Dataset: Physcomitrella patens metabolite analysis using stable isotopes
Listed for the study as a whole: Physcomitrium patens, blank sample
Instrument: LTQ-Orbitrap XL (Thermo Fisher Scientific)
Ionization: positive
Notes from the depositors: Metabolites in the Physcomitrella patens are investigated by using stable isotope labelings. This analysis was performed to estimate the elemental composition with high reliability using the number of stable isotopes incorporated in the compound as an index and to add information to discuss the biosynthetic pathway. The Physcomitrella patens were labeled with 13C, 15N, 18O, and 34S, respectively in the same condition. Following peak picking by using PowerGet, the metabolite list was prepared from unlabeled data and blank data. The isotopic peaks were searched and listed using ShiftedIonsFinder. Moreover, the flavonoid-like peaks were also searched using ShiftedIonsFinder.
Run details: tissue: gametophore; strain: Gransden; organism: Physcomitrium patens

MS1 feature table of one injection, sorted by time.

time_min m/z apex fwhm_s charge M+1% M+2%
40.17 655.391 7.3e5 12 1 33 6
40.17 305.196 4.9e5 12 1 15 -
40.17 637.380 3.0e5 12 1 33 7
40.17 672.417 2.1e5 14 1 32 -
40.17 493.338 2.0e5 12 1 18 -
40.17 350.254 1.7e5 12 1 18 -
40.17 475.327 1.7e5 12 1 29 -
40.25 1156.388 5.6e5 23 2 214 -
40.29 1156.137 2.2e5 23 - - -
40.40 276.269 1.5e5 10 1 15 -
40.43 520.341 7.9e5 14 1 30 3
40.43 288.254 3.1e5 12 1 17 -
40.43 617.421 2.9e5 15 1 49 11
40.43 508.341 1.5e5 12 1 32 -
40.49 415.317 1.4e5 10 1 24 -
40.57 387.181 1.5e5 23 1 24 -
40.64 275.201 2.2e5 14 1 22 -
40.68 645.528 2.1e5 451 - - -
40.68 808.584 1.3e5 417 - - -
40.71 779.568 6.9e5 239 1 50 -
40.74 761.557 1.8e5 216 - - -
40.77 599.430 1.8e5 10 1 30 -
40.77 599.386 1.5e5 12 1 43 -
40.80 942.624 2.2e5 227 - - -
40.80 911.574 2.0e5 191 - - -
40.84 356.353 2.5e5 10 1 21 -
40.84 647.535 1.5e5 446 - - -
40.87 256.227 2.2e5 20 1 18 -
40.87 599.504 1.3e5 208 - - -
40.94 332.331 1.3e5 8 1 22 -
41.01 941.621 3.9e5 237 - - -
41.01 846.512 1.7e5 40 - - -
41.04 847.012 4.4e5 42 2 83 -
41.04 415.317 1.2e5 10 1 22 -
41.08 244.191 4.7e5 83 1 14 -
41.08 846.762 3.1e5 46 2 147 -
41.11 655.390 1.6e5 12 1 27 -
41.18 330.279 3.4e5 17 1 22 -
41.18 448.801 1.4e5 10 2 38 -
41.25 228.196 2.9e5 88 - - -
